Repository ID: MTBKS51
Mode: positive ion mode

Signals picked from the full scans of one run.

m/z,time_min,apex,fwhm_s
645.532,16.42,1.0e2,3
627.519,16.42,9.7e1,6
419.337,16.42,8.1e1,19
472.369,16.42,4.7e1,4
359.239,16.42,3.9e1,4
512.410,16.43,1.5e2,13
435.364,16.43,1.4e2,5
473.371,16.43,1.3e2,8
670.561,16.43,1.1e2,10
470.447,16.43,6.1e1,11
381.320,16.43,5.8e1,3
353.288,16.43,4.8e1,6
524.491,16.44,1.4e2,5
492.433,16.44,1.3e2,13
535.482,16.44,1.3e2,6
881.622,16.44,1.2e2,8
630.489,16.44,7.8e1,6
695.563,16.44,7.1e1,5
460.371,16.44,6.6e1,13
715.580,16.44,6.2e1,5
690.681,16.44,6.0e1,3
569.579,16.44,5.8e1,7
404.307,16.44,3.5e1,4
550.525,16.45,1.5e2,5
498.400,16.45,1.4e2,7
608.595,16.45,1.3e2,13
481.436,16.45,1.2e2,6
604.571,16.45,1.2e2,7
881.608,16.45,1.2e2,8
510.486,16.45,1.1e2,7
877.673,16.45,9.8e1,3
530.442,16.45,9.4e1,4
853.568,16.45,5.3e1,6
591.512,16.46,1.5e2,3
557.459,16.46,1.5e2,6
501.403,16.46,1.4e2,19
424.363,16.46,1.4e2,33
453.405,16.46,1.4e2,12
536.499,16.46,1.3e2,4
636.622,16.46,1.0e2,8
443.337,16.46,1.0e2,6
380.319,16.46,9.5e1,27
698.600,16.46,9.0e1,7
427.387,16.46,6.6e1,7
725.595,16.46,6.5e1,3
897.599,16.46,5.1e1,5
353.283,16.46,4.7e1,7
652.550,16.46,4.5e1,5
737.578,16.46,3.7e1,5
501.409,16.46,1.3e2,6
492.429,16.46,1.1e2,6
569.463,16.46,1.1e2,4
366.315,16.46,1.0e2,20
486.384,16.46,6.5e1,6
403.300,16.46,5.9e1,9
291.249,16.46,5.0e1,20
215.125,16.46,3.5e1,8
475.390,16.47,1.4e2,8
793.568,16.47,1.4e2,9
642.540,16.47,1.3e2,4
703.549,16.47,9.8e1,9
602.556,16.47,9.7e1,4
667.558,16.47,8.3e1,4
846.654,16.47,7.1e1,7
717.568,16.47,4.9e1,5
761.587,16.47,4.9e1,5
719.556,16.47,4.4e1,3
382.329,16.47,3.8e1,4
441.368,16.48,1.6e2,7
515.419,16.48,1.4e2,30
685.533,16.48,1.4e2,7
837.591,16.48,1.2e2,7
555.450,16.48,1.2e2,6
568.565,16.48,1.1e2,7
790.601,16.48,7.9e1,9
727.603,16.48,6.5e1,7
368.309,16.48,6.5e1,16
772.598,16.48,5.4e1,6
355.289,16.48,5.3e1,5
406.337,16.48,3.5e1,12
522.483,16.49,1.4e2,8
534.481,16.49,1.3e2,9
730.471,16.49,8.8e1,3
457.343,16.49,8.7e1,8
747.559,16.49,7.2e1,4
273.164,16.49,7.0e1,6
802.615,16.49,6.6e1,7
509.372,16.49,4.6e1,3
615.493,16.50,1.4e2,5
628.531,16.50,1.4e2,6
556.442,16.50,1.3e2,3
452.399,16.50,1.3e2,12
450.395,16.50,1.2e2,4
541.442,16.50,1.1e2,4
574.519,16.50,1.1e2,6
684.569,16.50,1.1e2,6
582.583,16.50,1.1e2,9
490.413,16.50,1.0e2,12
408.358,16.50,7.4e1,20
728.602,16.50,6.8e1,9
690.669,16.50,6.6e1,5
412.381,16.50,5.6e1,5
741.616,16.50,5.4e1,5
809.540,16.50,5.2e1,4
692.698,16.50,5.0e1,5
338.334,16.50,4.2e1,4
804.623,16.50,4.1e1,6
610.193,16.50,3.8e1,2
461.273,16.50,3.6e1,5
379.301,16.51,1.5e2,46
546.471,16.51,1.5e2,16
487.384,16.51,1.5e2,8
650.618,16.51,1.1e2,6
448.368,16.51,8.3e1,5
674.637,16.51,7.1e1,4
802.627,16.51,6.5e1,10
426.393,16.51,6.0e1,9
704.518,16.51,5.2e1,3
576.527,16.51,1.5e2,9
467.417,16.51,1.5e2,24
659.532,16.51,1.2e2,3
367.306,16.51,8.2e1,7
273.167,16.51,7.9e1,4
553.538,16.51,7.3e1,4
472.372,16.51,4.7e1,4
678.684,16.51,4.5e1,6
510.375,16.51,3.4e1,5
592.560,16.52,1.6e2,11
542.433,16.52,1.4e2,3
513.416,16.52,1.4e2,8
584.497,16.52,1.2e2,5
544.463,16.52,1.2e2,11
518.447,16.52,1.2e2,14
637.544,16.52,1.1e2,5
765.512,16.52,6.9e1,8
429.308,16.52,6.3e1,2
709.586,16.52,5.4e1,4
749.543,16.53,1.4e2,11
617.512,16.53,1.4e2,4
547.481,16.53,1.3e2,4
643.537,16.53,1.0e2,4
714.576,16.53,1.0e2,4
634.614,16.53,9.8e1,7
616.466,16.53,9.6e1,4
758.587,16.53,8.5e1,10
502.413,16.53,7.2e1,5
686.645,16.53,4.9e1,4
725.603,16.53,4.7e1,4
602.528,16.54,1.3e2,4
510.475,16.54,1.0e2,4
758.605,16.54,8.3e1,4
146.981,16.54,7.4e1,17
721.499,16.54,6.6e1,4
355.296,16.54,5.8e1,4
398.360,16.54,3.9e1,4
284.291,16.54,3.8e1,4
550.513,16.55,1.5e2,8
611.525,16.55,9.5e1,3
393.314,16.55,8.2e1,48
665.553,16.55,7.0e1,5
716.563,16.55,6.4e1,6
803.633,16.55,3.8e1,6
590.541,16.56,1.3e2,4
490.406,16.56,9.5e1,5
525.504,16.56,8.2e1,3
667.554,16.56,7.6e1,4
715.570,16.56,7.6e1,4
756.629,16.56,6.3e1,4
434.362,16.56,5.9e1,7
369.306,16.56,5.1e1,10
705.511,16.57,1.4e2,6
622.605,16.57,1.3e2,5
411.353,16.57,9.5e1,20
488.395,16.57,8.5e1,7
469.295,16.57,7.0e1,4
353.279,16.57,4.9e1,3
772.608,16.57,3.8e1,3
714.588,16.57,1.3e2,11
499.398,16.57,1.3e2,13
594.583,16.57,1.1e2,4
707.514,16.57,8.6e1,3
392.302,16.57,5.5e1,7
692.688,16.57,5.2e1,4
382.323,16.57,4.9e1,8
578.554,16.58,1.3e2,4
391.289,16.58,1.3e2,12
439.390,16.58,1.1e2,3
790.601,16.58,8.0e1,9
773.595,16.58,3.5e1,4
322.296,16.58,3.5e1,10
195.122,16.58,3.3e1,5
357.261,16.59,1.4e2,26
670.557,16.59,1.3e2,14
608.602,16.59,1.0e2,8
696.593,16.59,8.2e1,11
427.384,16.59,7.0e1,3
355.291,16.59,6.1e1,22
349.290,16.59,4.7e1,5
753.617,16.59,3.8e1,4
523.473,16.60,1.5e2,11
626.526,16.60,1.3e2,7
631.523,16.60,1.2e2,12
599.493,16.60,1.1e2,6
620.599,16.60,1.1e2,6
655.543,16.60,9.3e1,10
498.497,16.60,5.4e1,6
412.370,16.60,5.3e1,10
562.504,16.61,1.4e2,4
566.551,16.61,1.4e2,5
535.483,16.61,1.3e2,7
627.512,16.61,1.2e2,5
597.508,16.61,1.2e2,7
610.608,16.61,1.1e2,7
540.449,16.61,8.8e1,9
618.471,16.61,8.5e1,4
273.164,16.61,8.3e1,6
516.429,16.61,8.0e1,8
422.359,16.61,7.6e1,5
581.579,16.61,6.7e1,4
683.544,16.61,6.7e1,4
727.592,16.61,6.7e1,4
426.385,16.61,5.8e1,10
402.289,16.61,5.1e1,10
365.281,16.61,4.9e1,8
763.539,16.61,4.5e1,3
521.460,16.62,1.4e2,10
646.583,16.62,1.4e2,6
542.429,16.62,1.4e2,3
522.473,16.62,1.3e2,3
452.392,16.62,1.1e2,8
698.583,16.62,9.8e1,3
403.295,16.62,7.1e1,8
429.316,16.62,6.9e1,5
456.426,16.62,6.4e1,5
583.492,16.62,1.3e2,15
648.610,16.62,1.2e2,7
357.258,16.62,1.2e2,3
684.570,16.62,1.2e2,8
574.441,16.62,1.1e2,5
653.543,16.62,8.9e1,8
511.482,16.62,7.9e1,3
790.589,16.62,5.6e1,3
353.290,16.62,3.5e1,3
578.543,16.63,1.4e2,5
582.491,16.63,1.3e2,3
585.486,16.63,1.2e2,8
651.549,16.63,1.0e2,5
553.448,16.63,1.0e2,7
643.537,16.63,1.0e2,5
655.538,16.63,9.3e1,7
711.583,16.63,7.1e1,5
676.661,16.63,6.9e1,4
731.556,16.63,5.2e1,5
754.639,16.63,5.2e1,9
609.548,16.64,1.4e2,3
478.417,16.64,1.1e2,26
639.534,16.64,1.1e2,4
490.408,16.64,1.1e2,8
795.592,16.64,5.2e1,4
395.328,16.64,5.0e1,5
706.716,16.64,3.7e1,3
605.532,16.65,1.4e2,5
622.592,16.65,1.4e2,5
585.481,16.65,1.4e2,30
584.493,16.65,1.2e2,6
671.556,16.65,1.0e2,10
486.391,16.65,9.5e1,5
683.570,16.65,9.1e1,5
514.417,16.65,8.6e1,5
498.401,16.66,1.4e2,14
659.534,16.66,1.4e2,8
627.523,16.66,1.2e2,10
560.489,16.66,1.1e2,4
474.378,16.66,7.3e1,8
726.606,16.66,6.8e1,10
558.471,16.67,1.0e2,5
406.346,16.67,5.2e1,3
413.375,16.67,4.5e1,4
508.464,16.68,1.4e2,19
424.365,16.68,1.3e2,13
492.429,16.68,1.0e2,6
464.403,16.68,1.0e2,42
574.514,16.68,9.3e1,3
540.530,16.68,8.4e1,4
526.522,16.68,7.5e1,8
726.621,16.68,7.0e1,9
369.314,16.68,6.5e1,3
737.588,16.68,5.8e1,6
680.684,16.68,5.3e1,5
760.583,16.68,4.7e1,6
420.357,16.68,4.5e1,5
718.697,16.68,4.1e1,4
465.402,16.68,1.5e2,14
587.487,16.68,1.5e2,12
450.397,16.68,1.4e2,11
664.660,16.68,8.9e1,4
502.410,16.68,8.6e1,10
448.366,16.68,7.9e1,6
596.601,16.68,7.9e1,3
462.391,16.68,7.7e1,3
712.606,16.68,7.3e1,4
512.507,16.68,6.0e1,8
481.433,16.69,1.5e2,8
379.301,16.69,1.5e2,63
530.433,16.69,1.3e2,19
589.518,16.69,1.1e2,2
419.342,16.69,8.0e1,4
553.539,16.69,7.4e1,7
713.592,16.69,7.0e1,10
716.554,16.69,6.6e1,8
416.300,16.69,4.1e1,7
720.715,16.69,3.4e1,5
509.465,16.70,1.4e2,18
602.524,16.70,1.4e2,5
527.426,16.70,1.3e2,7
429.242,16.70,1.2e2,5
261.145,16.70,9.2e1,5
540.432,16.70,8.8e1,13
423.350,16.71,1.4e2,21
523.481,16.71,1.3e2,10
686.563,16.71,9.6e1,5
486.384,16.71,9.4e1,3
799.606,16.71,5.8e1,3
291.254,16.71,5.6e1,5
389.280,16.71,5.4e1,11
417.311,16.71,5.4e1,11
472.372,16.71,4.7e1,5
435.360,16.72,1.4e2,46
357.260,16.72,1.3e2,22
415.295,16.72,1.1e2,21
534.476,16.72,1.1e2,4
452.398,16.72,1.0e2,5
422.346,16.72,9.9e1,4
457.350,16.72,7.8e1,15
488.387,16.72,7.8e1,7
540.539,16.72,7.6e1,4
533.362,16.72,6.1e1,4
535.474,16.73,1.6e2,3
581.523,16.73,1.5e2,4
547.471,16.73,1.5e2,5
437.376,16.73,1.4e2,5
783.571,16.73,9.8e1,3
643.527,16.73,9.4e1,8
636.632,16.73,9.2e1,4
630.582,16.73,8.6e1,5
403.301,16.73,7.4e1,6
747.570,16.73,6.7e1,8
409.344,16.73,6.6e1,8
398.358,16.73,4.3e1,6
588.526,16.73,1.2e2,12
555.450,16.73,1.0e2,2
655.552,16.73,1.0e2,6
744.577,16.73,8.0e1,6
728.607,16.73,7.9e1,4
837.622,16.73,6.1e1,5
632.567,16.74,1.4e2,3
580.568,16.74,1.4e2,6
602.536,16.74,1.4e2,4
616.472,16.74,1.2e2,6
635.541,16.74,7.9e1,4
354.285,16.74,6.4e1,24
715.601,16.74,5.9e1,4
790.599,16.74,5.6e1,5
521.461,16.75,1.6e2,12
479.424,16.75,1.5e2,8
583.504,16.75,1.4e2,5
437.371,16.75,1.3e2,5
642.541,16.75,1.2e2,3
625.516,16.75,1.2e2,3
394.320,16.75,1.1e2,8
703.550,16.75,8.8e1,7
474.384,16.75,7.2e1,8
634.593,16.76,1.5e2,4
556.444,16.76,1.4e2,13
645.546,16.76,1.3e2,13
599.504,16.76,1.3e2,9
562.508,16.76,1.2e2,5
506.447,16.76,1.2e2,17
699.589,16.76,9.3e1,12
381.318,16.76,9.0e1,17
516.432,16.76,8.4e1,8
422.356,16.76,7.0e1,10
610.613,16.76,6.6e1,7
739.602,16.76,4.4e1,5
706.720,16.76,3.5e1,3
441.365,16.77,1.5e2,3
592.557,16.77,1.5e2,7
527.435,16.77,1.4e2,4
536.495,16.77,1.3e2,10
631.525,16.77,1.3e2,6
583.483,16.77,1.3e2,7
558.473,16.77,1.1e2,5
478.410,16.77,1.0e2,14
701.578,16.77,1.0e2,9
504.423,16.77,1.0e2,10
540.529,16.77,9.0e1,6
407.330,16.77,7.2e1,19
408.357,16.77,6.6e1,4
434.351,16.77,5.2e1,4
730.562,16.77,5.1e1,5
